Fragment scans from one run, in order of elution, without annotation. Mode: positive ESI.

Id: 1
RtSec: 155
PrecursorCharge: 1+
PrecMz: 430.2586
mz: [59.0611,92.0227,116.9682,119.0857,133.0648,134.0681,195.0360,237.0827,251.1274]
int: [1332,439,860,476,10000,425,753,544,2998]

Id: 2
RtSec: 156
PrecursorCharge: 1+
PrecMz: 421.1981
mz: [57.0708,85.0290,209.1288,292.2020,293.1854,302.1854,349.0975,376.2588,405.1573,421.1990]
int: [392,328,421,387,322,785,356,8140,312,10000]

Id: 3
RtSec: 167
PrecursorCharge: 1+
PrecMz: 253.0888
mz: [59.0612,92.0194,95.0859,108.9268,116.9682,126.9367,132.9631,168.9838,193.0026,195.0359]
int: [10000,307,576,3274,5825,266,1000,1959,315,4358]

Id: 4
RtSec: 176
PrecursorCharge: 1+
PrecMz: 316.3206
mz: [57.0707,60.0451,70.0658,71.0862,85.1017,88.0762,106.0865,250.2529,298.2732,316.3198]
int: [710,476,636,728,351,1437,2627,115,434,10000]

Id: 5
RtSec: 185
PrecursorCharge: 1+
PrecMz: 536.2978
mz: [58.0659,59.0499,81.0705,89.0602,92.0222,102.0553,195.0374,198.1122,299.0624,337.2733]
int: [511,2147,402,437,527,10000,331,398,474,1356]

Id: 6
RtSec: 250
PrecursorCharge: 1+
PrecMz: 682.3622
mz: [57.0707,83.0497,147.1164,337.0229,393.0853,525.1802,581.2420,637.3040,638.3070,682.3626]
int: [1370,1829,1544,5356,2316,3701,6704,9277,1008,10000]

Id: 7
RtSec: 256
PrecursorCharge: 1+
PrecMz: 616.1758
mz: [59.0499,89.0601,104.1073,184.0732,195.0365,498.1507,557.1620,558.1695,616.1754]
int: [219,833,181,228,242,2834,5298,442,10000]

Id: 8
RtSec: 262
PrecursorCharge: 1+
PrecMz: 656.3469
mz: [83.0496,117.0101,175.0151,181.0256,331.1298,377.0908,387.1924,433.1532,639.3198,640.3222]
int: [2400,2578,3357,2451,6470,2169,2983,4873,10000,1393]

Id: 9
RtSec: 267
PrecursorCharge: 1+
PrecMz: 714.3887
mz: [83.0497,181.0257,189.0309,313.1194,369.1821,557.2061,613.2683,669.3307,670.3334,714.3882]
int: [4890,8066,2198,3704,6582,2469,3352,10000,1732,2869]

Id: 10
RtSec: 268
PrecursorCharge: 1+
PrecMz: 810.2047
mz: [498.1499,557.1625,558.1629,616.1756,617.1790,810.2004]
int: [1392,3958,724,10000,1656,393]

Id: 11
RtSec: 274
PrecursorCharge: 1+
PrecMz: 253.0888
mz: [59.0612,92.0195,108.9268,116.9681,126.9372,132.9629,150.9556,168.9838,193.0024,195.0359]
int: [10000,490,2844,4551,549,846,563,2373,466,4158]

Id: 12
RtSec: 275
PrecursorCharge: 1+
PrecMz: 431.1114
mz: [69.0705,81.0704,92.0230,95.0862,116.9681,134.9783,195.0359,237.0826,394.2928,413.3420]
int: [252,434,403,289,10000,865,7739,7876,992,359]

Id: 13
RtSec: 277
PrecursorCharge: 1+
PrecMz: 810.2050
mz: [92.0214,133.0646,177.0911,184.0734,422.2632,498.1497,557.1626,616.1760,617.1810,810.1996]
int: [646,939,1486,311,1340,1207,4580,10000,1642,274]

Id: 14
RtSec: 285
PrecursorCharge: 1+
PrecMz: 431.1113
mz: [81.0703,85.0654,92.0192,92.0255,102.0552,116.9681,134.9784,152.9886,195.0359,237.0828]
int: [513,362,1250,454,317,10000,424,327,7676,6167]

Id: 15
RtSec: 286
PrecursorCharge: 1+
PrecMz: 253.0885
mz: [59.0611,92.0230,108.9267,116.9680,126.9371,132.9628,150.9555,168.9838,193.0028,195.0358]
int: [10000,483,3623,5347,822,1278,822,2603,687,4172]

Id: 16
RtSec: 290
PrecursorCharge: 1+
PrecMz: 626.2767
mz: [92.0203,195.0355,217.0176,238.9993,396.2733,432.2482]
int: [584,219,10000,495,1061,2690]

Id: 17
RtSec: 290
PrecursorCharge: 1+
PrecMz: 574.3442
mz: [81.0703,86.0968,92.0201,104.0710,116.9681,146.0921,195.0358]
int: [336,293,417,964,7432,2090,10000]

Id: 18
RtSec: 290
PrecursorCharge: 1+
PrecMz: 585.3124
mz: [89.0602,116.9680,134.9790,195.0358,299.1384]
int: [441,7046,325,10000,1665]

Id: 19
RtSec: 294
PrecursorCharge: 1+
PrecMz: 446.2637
mz: [71.0862,95.0859,149.0236,170.0421,338.2678,378.2608,392.2787,410.2872,411.2903,446.2638]
int: [98,75,489,1066,92,736,205,3579,253,10000]

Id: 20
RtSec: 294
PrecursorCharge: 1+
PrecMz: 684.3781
mz: [83.0496,117.0101,175.0152,181.0259,331.1300,377.0912,387.1935,433.1533,583.2568,639.3199]
int: [4084,3618,5254,3149,10000,5605,3076,6997,5117,9683]

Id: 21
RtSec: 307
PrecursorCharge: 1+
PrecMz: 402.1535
mz: [70.0532,83.0608,173.0209,212.0683,216.0634,241.0949,257.0898,374.1472,375.1494,402.1523]
int: [1478,1182,1260,598,499,2053,862,10000,1089,1434]

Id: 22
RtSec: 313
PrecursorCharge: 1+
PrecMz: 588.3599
mz: [116.9681,120.0809,134.9786,180.1017,195.0359,196.0395,299.1384,300.1416,301.1447,302.1470]
int: [6572,1304,287,573,10000,329,879,1451,967,219]

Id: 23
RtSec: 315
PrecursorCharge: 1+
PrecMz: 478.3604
mz: [57.0707,59.0611,69.0705,71.0862,81.0704,92.0240,95.0860,116.9681,195.0360,284.3307]
int: [230,790,411,259,436,449,534,6577,10000,2297]

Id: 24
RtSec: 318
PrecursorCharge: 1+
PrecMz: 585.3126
mz: [73.0291,116.9681,141.0478,195.0359,196.0394,271.1440,299.1386,300.1424,540.3812,541.3845]
int: [290,6665,384,10000,393,513,8477,739,1016,605]

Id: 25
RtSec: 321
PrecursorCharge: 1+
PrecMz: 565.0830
mz: [89.0602,116.9681,118.9837,137.0455,195.0359,268.9490,310.9970,329.0063,371.0538,372.0559]
int: [759,5952,407,412,10000,766,576,906,6450,342]

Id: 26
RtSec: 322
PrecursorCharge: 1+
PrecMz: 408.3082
mz: [81.0191,94.0268,108.0424,150.0888,164.1043,178.1200,206.1511,221.1746,250.1773,266.1723]
int: [9126,4143,1008,919,1145,1255,1221,7212,10000,2917]

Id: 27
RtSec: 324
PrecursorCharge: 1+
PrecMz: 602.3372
mz: [81.0191,94.0267,104.0710,146.0919,178.1201,217.0178,221.1748,250.1774,266.1730,362.3018]
int: [6123,2856,1373,2798,1293,9951,8477,10000,3708,1372]

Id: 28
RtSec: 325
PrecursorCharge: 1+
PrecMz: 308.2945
mz: [55.0551,69.0705,72.0450,81.0703,83.0860,95.0860,114.0913,128.1071,149.0228,308.2909]
int: [838,1613,7837,1061,1144,1466,1117,946,826,10000]

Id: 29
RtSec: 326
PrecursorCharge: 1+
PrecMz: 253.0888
mz: [59.0612,92.0223,108.9268,116.9681,126.9371,132.9631,168.9838,193.0029,195.0360]
int: [10000,373,2484,4302,399,519,1489,320,3994]

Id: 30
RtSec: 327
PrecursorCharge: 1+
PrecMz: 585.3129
mz: [116.9681,195.0359,271.1449,299.1387,300.1411,540.3806]
int: [7051,10000,258,6089,458,247]

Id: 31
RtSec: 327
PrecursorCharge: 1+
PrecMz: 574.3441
mz: [116.9681,195.0360]
int: [6548,10000]

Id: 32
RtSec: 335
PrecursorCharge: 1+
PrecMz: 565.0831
mz: [89.0602,104.1072,116.9681,118.9838,133.0856,195.0359,268.9492,310.9970,329.0072,371.0538]
int: [770,329,5718,420,382,10000,659,467,758,6157]

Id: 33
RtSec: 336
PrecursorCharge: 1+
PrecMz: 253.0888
mz: [59.0612,92.0187,108.9268,116.9681,126.9373,132.9628,168.9839,195.0360]
int: [10000,287,3591,4534,477,820,2406,4475]

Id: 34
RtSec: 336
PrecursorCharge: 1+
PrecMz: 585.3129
mz: [59.0611,116.9681,195.0359,299.1388]
int: [255,6611,10000,1197]

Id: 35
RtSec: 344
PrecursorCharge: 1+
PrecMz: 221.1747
mz: [81.0191,90.9771,92.0204,94.0268,98.9756,108.0423,116.9861,118.9836,150.0889,178.1203]
int: [10000,1011,995,6772,1198,1147,920,2830,1016,1677]

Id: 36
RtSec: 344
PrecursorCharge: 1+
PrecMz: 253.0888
mz: [59.0611,108.9266,116.9681,168.9836,195.0358]
int: [10000,461,4253,260,3804]

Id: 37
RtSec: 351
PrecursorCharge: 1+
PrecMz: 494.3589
mz: [59.0611,70.0658,81.0705,83.0609,89.0602,116.9678,168.0765,169.0791,214.0818,494.3565]
int: [220,229,203,462,357,352,10000,392,4253,3252]

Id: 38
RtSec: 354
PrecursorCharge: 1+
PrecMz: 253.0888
mz: [59.0611,108.9268,116.9682,126.9369,132.9630,150.9555,168.9835,193.0029,195.0360,211.0303]
int: [10000,3738,4460,630,1218,515,2656,464,4136,210]

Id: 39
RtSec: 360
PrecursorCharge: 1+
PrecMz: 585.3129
mz: [92.0227,116.9681,134.9783,195.0359,196.0386,217.0176,299.1384,361.2313,392.3126]
int: [218,6904,349,10000,226,1672,384,564,360]

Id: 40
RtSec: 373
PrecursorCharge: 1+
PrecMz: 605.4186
mz: [57.0707,159.0318,217.0177,242.1051,243.0887,326.1624,327.1668,504.3367,588.3918,589.3967]
int: [1473,511,3262,1890,1495,10000,713,728,5273,921]

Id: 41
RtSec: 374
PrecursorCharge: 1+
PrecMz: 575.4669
mz: [67.0549,69.0705,81.0704,93.0703,95.0860,109.1016,121.1013,279.2320,557.4561,575.4619]
int: [7866,3545,10000,3655,9438,4600,3206,4294,7593,5605]

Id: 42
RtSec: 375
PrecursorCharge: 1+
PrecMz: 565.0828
mz: [89.0602,116.9681,118.9837,133.0860,195.0359,268.9494,310.9971,329.0073,371.0538,372.0566]
int: [757,5991,410,378,10000,566,524,894,7549,348]

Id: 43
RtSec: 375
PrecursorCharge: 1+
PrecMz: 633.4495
mz: [57.0706,242.1047,243.0884,326.1624,327.1657,440.3111,504.3331,570.3766,588.3912,633.4539]
int: [1467,1874,1189,10000,668,1558,714,643,4529,2732]

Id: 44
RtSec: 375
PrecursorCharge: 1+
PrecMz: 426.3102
mz: [69.0705,81.0706,92.0226,95.0859,115.0868,296.3294,376.3170,390.3335,391.3351,426.3106]
int: [300,298,718,253,233,260,296,10000,1116,4409]

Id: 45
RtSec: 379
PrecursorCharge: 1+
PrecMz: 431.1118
mz: [92.0221,98.0965,116.9681,134.9780,165.0909,166.0939,174.1488,195.0360,237.0826,392.3412]
int: [906,668,10000,384,447,804,1892,8672,7676,1711]

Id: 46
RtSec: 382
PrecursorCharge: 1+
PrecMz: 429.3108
mz: [165.0906,376.3181,377.3231,390.3337,391.3370,392.3401,429.3107]
int: [695,801,347,10000,4619,1282,2052]

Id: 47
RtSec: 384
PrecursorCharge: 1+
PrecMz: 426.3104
mz: [376.3185,390.3336,391.3369,426.3104]
int: [684,10000,1029,3594]

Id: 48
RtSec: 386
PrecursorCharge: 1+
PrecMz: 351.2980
mz: [83.0221,92.0225,123.0241,171.1192,191.0975,268.2989,281.1324,291.2659,324.1501,351.2975]
int: [10000,765,978,704,794,1614,1428,1897,5259,7065]

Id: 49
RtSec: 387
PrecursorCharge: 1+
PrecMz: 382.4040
mz: [57.0708,58.0659,71.0862,324.3622,325.3655,354.3714,382.4028]
int: [259,10000,307,8921,925,212,9990]

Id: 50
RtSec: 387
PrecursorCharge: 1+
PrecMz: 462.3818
mz: [59.0612,60.0816,71.0861,81.0705,92.0230,120.0807,180.1017,418.3328]
int: [10000,1134,208,222,448,1123,727,244]

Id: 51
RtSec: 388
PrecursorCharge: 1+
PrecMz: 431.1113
mz: [59.0610,69.0704,81.0705,85.0651,116.9681,134.9786,152.9888,195.0359,237.0827,268.3000]
int: [377,265,231,233,10000,285,216,7661,6123,227]

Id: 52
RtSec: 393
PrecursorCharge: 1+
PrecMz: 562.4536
mz: [81.0704,92.0220,116.9681,134.9785,195.0359,237.0826,326.3774,327.3831,368.4245]
int: [247,525,10000,999,9346,8877,3606,460,1754]

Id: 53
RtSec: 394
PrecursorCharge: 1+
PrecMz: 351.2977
mz: [83.0221,123.0239,171.1197,212.0870,239.0970,268.2993,281.1323,291.2656,324.1503,351.2972]
int: [10000,584,760,629,589,1851,1263,2180,4448,7725]

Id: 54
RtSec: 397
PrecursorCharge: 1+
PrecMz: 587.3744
mz: [116.9681,117.9714,195.0358,196.0392,217.0177,306.9238,393.0360,393.3417,510.5168,514.7300]
int: [3186,264,3770,1232,10000,320,3440,1752,257,319]

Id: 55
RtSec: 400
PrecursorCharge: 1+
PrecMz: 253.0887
mz: [59.0612,108.9268,116.9681,126.9370,132.9632,150.9554,168.9838,193.0024,195.0359,211.0310]
int: [10000,4033,5151,482,1049,228,2177,461,3911,418]

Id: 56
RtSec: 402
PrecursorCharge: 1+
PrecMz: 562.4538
mz: [59.0610,81.0704,86.0967,92.0211,116.9681,134.9782,195.0359,237.0827,266.0147,326.3789]
int: [324,294,292,1423,7754,983,8594,10000,293,3491]

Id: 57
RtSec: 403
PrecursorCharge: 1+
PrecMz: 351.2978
mz: [69.0704,83.0221,123.0244,212.0865,268.2992,281.1321,291.2653,310.3096,324.1501,351.2976]
int: [230,10000,346,331,1086,362,1829,586,1829,6055]

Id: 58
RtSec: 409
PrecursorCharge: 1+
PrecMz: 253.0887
mz: [59.0611,81.0707,95.0860,108.9268,116.9681,168.9841,195.0359]
int: [10000,250,215,810,4136,470,4702]

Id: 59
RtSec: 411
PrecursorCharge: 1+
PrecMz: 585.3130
mz: [59.0612,116.9681,134.9784,152.9889,195.0359,196.0391,287.1588,299.1374,361.2319]
int: [424,6699,258,224,10000,272,271,334,1225]

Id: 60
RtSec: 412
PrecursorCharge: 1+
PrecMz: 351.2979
mz: [83.0221,268.2990,291.2655,324.1502,351.2975]
int: [10000,710,2144,817,6763]

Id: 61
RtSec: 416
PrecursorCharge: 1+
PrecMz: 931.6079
mz: [223.0514,268.2993,279.1140,311.3050,433.1535,453.1222,509.1847,565.2477,621.3095,622.3126]
int: [3418,5605,1417,1082,855,1033,1802,898,10000,1252]

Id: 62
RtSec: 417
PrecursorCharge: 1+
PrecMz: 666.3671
mz: [57.0707,147.1166,223.0513,279.1140,433.1536,453.1220,509.1845,621.3096,622.3128,666.3665]
int: [1307,1029,2312,1115,1143,894,1564,10000,1616,2051]

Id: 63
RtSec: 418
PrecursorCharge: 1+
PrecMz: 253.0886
mz: [59.0611,92.0215,108.9267,116.9681,132.9633,168.9838,195.0358]
int: [10000,238,627,3638,211,377,4246]

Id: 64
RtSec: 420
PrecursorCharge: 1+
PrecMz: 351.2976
mz: [83.0221,92.0231,268.2995,291.2654,324.1494,351.2974]
int: [10000,329,298,2137,434,6328]

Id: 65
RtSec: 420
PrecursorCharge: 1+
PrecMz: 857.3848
mz: [116.9681,134.9785,152.9885,184.0733,195.0359,236.1665,237.0826,238.0865]
int: [10000,1031,389,792,9561,410,8452,222]

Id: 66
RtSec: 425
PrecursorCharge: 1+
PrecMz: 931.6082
mz: [147.1165,223.0513,268.2991,279.1140,311.3047,453.1215,509.1842,565.2469,621.3093,622.3127]
int: [808,2998,4985,1266,1216,880,1832,833,10000,1337]

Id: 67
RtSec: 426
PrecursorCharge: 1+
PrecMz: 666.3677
mz: [57.0707,147.1164,223.0513,279.1141,433.1535,453.1206,509.1852,621.3096,622.3138,666.3664]
int: [1411,985,2389,1238,1210,956,1681,10000,1488,2074]

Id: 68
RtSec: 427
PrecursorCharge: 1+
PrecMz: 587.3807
mz: [116.9680,117.9715,195.0357,196.0396,217.0175,393.0356,393.2964,393.3448,587.3795]
int: [943,112,1234,272,5210,873,1080,861,10000]

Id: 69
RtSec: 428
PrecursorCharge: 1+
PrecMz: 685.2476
mz: [83.0496,92.0215,165.0311,317.0353,333.0662,351.0772,643.2924,644.2958,645.3081,685.2466]
int: [535,674,657,1472,1416,925,2162,811,2932,10000]

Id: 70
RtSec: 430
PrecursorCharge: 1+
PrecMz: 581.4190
mz: [57.0706,59.0612,159.0318,242.1051,243.0889,252.0895,326.1624,546.3794,564.3919,565.3948]
int: [684,296,410,1051,974,408,3486,263,10000,1527]

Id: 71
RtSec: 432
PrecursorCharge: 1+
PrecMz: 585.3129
mz: [58.0659,116.9681,134.9787,195.0359,196.0395,328.1606,329.1622,567.3934,568.3913]
int: [280,7500,393,10000,333,310,293,2290,724]

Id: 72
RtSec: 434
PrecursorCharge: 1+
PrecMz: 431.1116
mz: [56.0502,59.0613,104.0532,116.9681,133.0311,150.0580,195.0358,237.0825,268.2987,413.3397]
int: [856,1581,2637,10000,1394,3557,8486,6992,1200,999]

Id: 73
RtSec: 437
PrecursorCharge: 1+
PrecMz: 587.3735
mz: [92.0222,104.1075,116.9681,195.0360,196.0399,217.0177,218.0216,393.0358,393.3441,527.3477]
int: [656,507,1837,1993,587,10000,410,2656,1638,349]

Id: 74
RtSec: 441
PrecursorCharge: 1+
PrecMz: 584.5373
mz: [58.0659,116.9681,140.1431,195.0358,209.1510,333.2742,445.4010,471.4169,472.4118,584.5367]
int: [4106,4155,2849,6260,520,844,1259,570,1234,10000]

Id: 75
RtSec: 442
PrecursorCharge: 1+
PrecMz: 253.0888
mz: [59.0612,67.0548,108.9268,116.9681,126.9370,132.9628,150.9556,168.9834,193.0032,195.0361]
int: [10000,393,3464,4558,593,939,441,2274,364,3657]

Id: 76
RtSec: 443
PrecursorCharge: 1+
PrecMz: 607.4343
mz: [57.0706,159.0317,217.0176,242.1047,243.0887,326.1623,413.2649,506.3578,590.4079,591.4137]
int: [1443,590,2367,2505,1716,8857,1313,759,10000,1464]

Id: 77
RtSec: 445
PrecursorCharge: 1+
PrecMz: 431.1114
mz: [58.0659,59.0612,116.9681,134.9785,164.0734,195.0358,237.0824,268.2993,358.3074,359.3103]
int: [2328,1810,10000,1202,473,8711,6919,1068,2388,1000]

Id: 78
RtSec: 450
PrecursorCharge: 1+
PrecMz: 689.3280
mz: [55.0337,98.0967,100.1124,156.1385,217.0175,495.2992,496.3029]
int: [418,255,230,224,4700,10000,1390]

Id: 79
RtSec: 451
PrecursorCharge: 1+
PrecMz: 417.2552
mz: [57.0706,173.0357,249.0669,250.0698,268.2992,305.1294,306.1327,361.1918,362.1951,417.2545]
int: [1338,397,7329,382,491,5708,464,10000,1013,3821]

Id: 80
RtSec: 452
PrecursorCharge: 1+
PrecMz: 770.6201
mz: [57.0706,249.0669,305.1296,306.1327,361.1922,362.1960,417.2549,418.2595,473.3174,474.3206]
int: [429,3433,5322,572,10000,873,4006,545,6631,951]

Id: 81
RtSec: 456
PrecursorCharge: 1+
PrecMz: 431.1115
mz: [59.0610,60.0814,83.0863,116.9680,134.9783,195.0358,237.0824,237.1066,268.2990,311.3044]
int: [946,391,238,10000,945,8159,6738,227,1239,243]

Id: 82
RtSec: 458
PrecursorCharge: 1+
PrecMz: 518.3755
mz: [57.0707,249.0669,305.1296,361.1920,362.1945,417.2549,418.2568,473.3171,474.3215,518.3727]
int: [573,2974,5405,10000,756,3970,424,7378,1066,983]

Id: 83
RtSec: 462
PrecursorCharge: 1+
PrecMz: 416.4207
mz: [57.0706,69.0704,81.0703,83.0859,89.0595,92.0206,119.0855,268.2991,269.3036,311.3050]
int: [732,418,420,370,430,1304,1418,10000,645,4431]

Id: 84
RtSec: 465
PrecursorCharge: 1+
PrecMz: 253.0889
mz: [59.0612,92.0217,108.9268,116.9682,126.9372,132.9629,150.9557,168.9839,195.0360]
int: [10000,221,3347,4602,534,917,430,2286,4700]

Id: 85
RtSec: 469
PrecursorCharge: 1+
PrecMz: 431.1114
mz: [59.0612,85.0653,86.0968,92.0202,116.9681,134.9787,195.0360,237.0826,268.2994,394.3271]
int: [1597,306,735,818,10000,938,9253,7988,804,307]

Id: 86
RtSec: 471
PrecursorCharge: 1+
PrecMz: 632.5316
mz: [92.0195,116.9681,144.1744,195.0357,237.0823,396.4558,397.4588]
int: [322,1072,204,1454,1134,10000,1530]

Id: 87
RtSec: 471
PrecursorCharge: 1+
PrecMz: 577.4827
mz: [67.0549,69.0706,81.0704,95.0859,97.1015,109.1013,121.1011,139.1120,559.4710,577.4904]
int: [5420,7964,9805,10000,5391,5469,5347,5415,5957,7754]

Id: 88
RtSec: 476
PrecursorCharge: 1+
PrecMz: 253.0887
mz: [59.0611,92.0217,108.9267,116.9680,126.9372,132.9628,150.9552,168.9836,195.0359,211.0308]
int: [10000,421,4053,4836,544,1333,437,3008,4622,428]

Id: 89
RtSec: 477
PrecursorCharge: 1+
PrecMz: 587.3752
mz: [116.9681,195.0356,196.0393,217.0175,264.0412,393.0357,393.3436]
int: [1691,2150,578,10000,258,1528,1965]

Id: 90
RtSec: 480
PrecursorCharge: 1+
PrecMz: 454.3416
mz: [92.0220,189.0162,203.1807,301.1401,404.3496,413.2654,414.2692,418.3649,419.3651,454.3433]
int: [744,230,259,927,452,10000,1382,5264,673,2717]

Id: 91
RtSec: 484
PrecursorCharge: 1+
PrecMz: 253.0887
mz: [59.0611,92.0238,108.9267,116.9681,126.9370,132.9628,150.9554,168.9837,195.0359,211.0305]
int: [10000,210,3516,4792,740,1066,516,2296,4255,204]

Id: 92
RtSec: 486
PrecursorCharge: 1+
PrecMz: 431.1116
mz: [59.0611,85.0653,92.0231,95.0859,116.9681,134.9783,152.9892,195.0358,237.0824,268.2992]
int: [910,212,348,219,10000,984,357,9844,6938,656]

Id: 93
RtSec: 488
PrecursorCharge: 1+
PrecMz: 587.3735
mz: [116.9679,195.0360,196.0394,217.0176,393.0356,393.3440]
int: [1332,1925,443,10000,1710,2274]

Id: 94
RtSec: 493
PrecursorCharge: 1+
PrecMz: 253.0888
mz: [59.0611,108.9268,116.9680,126.9370,132.9628,150.9556,168.9837,193.0025,195.0360,211.0299]
int: [10000,4336,5811,805,1243,213,2676,403,4590,211]

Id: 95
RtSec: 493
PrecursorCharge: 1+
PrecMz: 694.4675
mz: [92.0241,116.9681,119.0855,120.0889,129.0546,133.0646,135.0800,184.0724,195.0363,677.4376]
int: [282,466,10000,281,263,2625,218,1021,256,1182]

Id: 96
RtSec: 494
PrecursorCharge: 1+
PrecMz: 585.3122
mz: [73.0290,92.0180,92.0239,97.0763,100.1124,116.9680,195.0357,196.0395]
int: [201,233,411,443,1288,7339,10000,216]

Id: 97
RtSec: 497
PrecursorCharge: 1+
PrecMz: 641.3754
mz: [116.9680,195.0357,196.0398,361.2321]
int: [6831,10000,307,1084]

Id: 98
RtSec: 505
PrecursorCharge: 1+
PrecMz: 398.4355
mz: [57.0705,71.0859,72.0814,85.1016,86.0969,92.0207,323.3289,380.4247,381.4255,398.4342]
int: [403,422,1399,186,1211,551,542,2469,157,10000]

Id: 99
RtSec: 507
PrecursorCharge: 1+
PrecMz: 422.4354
mz: [57.0706,69.0704,70.0658,71.0862,73.0291,83.0860,92.0221,114.0915,195.1224,404.4252]
int: [2484,1121,10000,3097,1035,1046,2563,4830,986,1073]

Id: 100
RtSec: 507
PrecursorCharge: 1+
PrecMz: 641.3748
mz: [116.9681,134.9786,152.9891,195.0359,361.2312]
int: [7612,276,287,10000,1172]

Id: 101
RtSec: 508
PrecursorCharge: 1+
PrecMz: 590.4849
mz: [116.9681,134.9785,152.9888,195.0359,196.0393,237.0825,238.0847,354.4088,355.4132]
int: [9624,1090,602,10000,224,8657,318,3135,379]

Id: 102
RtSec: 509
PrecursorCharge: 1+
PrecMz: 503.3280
mz: [57.0706,92.0232,251.0461,307.1084,335.1384,363.1710,391.2030,392.2074,447.2649,503.3264]
int: [1965,446,10000,6489,1786,3625,6631,419,6445,5342]

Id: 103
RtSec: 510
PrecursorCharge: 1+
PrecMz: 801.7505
mz: [86.0971,92.0198,124.9998,184.0732,354.4088,355.4120]
int: [360,310,286,2169,10000,3530]

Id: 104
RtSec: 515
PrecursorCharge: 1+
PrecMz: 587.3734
mz: [116.9679,195.0363,217.0176,393.0353,393.3444]
int: [508,240,10000,1342,2122]

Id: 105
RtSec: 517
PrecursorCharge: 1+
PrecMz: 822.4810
mz: [60.0813,60.9527,86.0969,92.0209,125.0000,184.0731,250.8735,356.9800,550.4934,822.4740]
int: [262,166,1633,1058,869,8130,233,288,246,10000]

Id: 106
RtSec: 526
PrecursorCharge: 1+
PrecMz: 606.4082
mz: [92.0209,116.9680,134.9781,195.0358,196.0399,217.0175,218.0207,560.4676]
int: [247,7012,213,10000,262,1070,279,225]

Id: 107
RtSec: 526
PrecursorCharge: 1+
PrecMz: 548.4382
mz: [57.0706,100.1124,116.9681,195.0359,354.4086,355.4117]
int: [269,622,803,1058,10000,1166]

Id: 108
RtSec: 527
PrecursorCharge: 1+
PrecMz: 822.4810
mz: [85.8651,86.0969,92.0190,124.9997,146.9821,184.0730,217.0170,639.4919,759.4968,822.4764]
int: [100,1147,102,163,676,2449,392,604,109,10000]

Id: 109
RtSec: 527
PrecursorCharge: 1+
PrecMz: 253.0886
mz: [59.0611,108.9267,116.9680,126.9369,132.9627,168.9836,195.0360]
int: [10000,2502,4492,398,740,1514,4146]

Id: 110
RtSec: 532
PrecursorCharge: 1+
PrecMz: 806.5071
mz: [86.0970,152.0063,184.0733,195.0357,203.1439,219.1740,241.1558,370.1733,588.3372,806.5057]
int: [2317,5552,10000,938,572,7798,1962,3875,615,7285]

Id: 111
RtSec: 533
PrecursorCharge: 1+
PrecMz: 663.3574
mz: [59.0611,217.0176,327.0765,359.2166,383.1392,439.2029,469.3285,495.2652,551.3229,607.3925]
int: [1241,10000,1709,1037,1705,1694,6387,3516,1306,1366]

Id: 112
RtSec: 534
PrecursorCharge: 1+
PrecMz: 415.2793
mz: [59.0611,86.0967,92.0219,95.0856,116.9925,119.0855,329.2421,343.2575,344.2600,415.2789]
int: [119,83,129,97,360,964,243,3357,122,10000]

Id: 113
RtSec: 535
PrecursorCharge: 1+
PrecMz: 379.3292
mz: [69.0706,83.0221,92.0215,110.0602,296.3312,319.2964,348.3255,379.3292]
int: [291,10000,307,7407,340,2081,5508,6250]

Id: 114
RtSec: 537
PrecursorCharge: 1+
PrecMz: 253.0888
mz: [59.0611,81.0705,92.0247,108.9268,116.9681,126.9373,132.9629,150.9559,168.9838,195.0359]
int: [10000,290,204,2751,4482,480,607,325,2046,4011]

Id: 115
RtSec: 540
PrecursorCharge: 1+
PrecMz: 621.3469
mz: [57.0706,92.0230,161.0959,173.0363,195.0361,225.0674,229.0984,239.0828,415.1801,621.3478]
int: [1389,1309,2120,2056,1346,1895,1661,2316,2642,10000]

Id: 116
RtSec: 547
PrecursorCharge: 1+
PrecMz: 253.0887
mz: [59.0611,90.9163,92.0226,108.9267,116.9681,126.9368,132.9629,168.9837,195.0359,211.0304]
int: [10000,259,601,5361,5396,827,1255,2695,4907,277]

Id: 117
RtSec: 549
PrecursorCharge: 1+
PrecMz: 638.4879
mz: [120.0808,121.0841,180.1016,242.1048,326.1631,414.3366,592.4247,593.4265,594.4216,638.4827]
int: [10000,438,5483,320,773,656,1576,1349,739,296]

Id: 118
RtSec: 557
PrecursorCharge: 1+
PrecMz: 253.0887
mz: [59.0611,108.9267,116.9681,126.9371,132.9629,150.9554,168.9838,193.0025,195.0359,211.0314]
int: [10000,3679,5015,737,1093,474,2610,417,4429,432]

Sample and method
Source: Homo sapiens
Acquired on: Q-Exactive MS
Study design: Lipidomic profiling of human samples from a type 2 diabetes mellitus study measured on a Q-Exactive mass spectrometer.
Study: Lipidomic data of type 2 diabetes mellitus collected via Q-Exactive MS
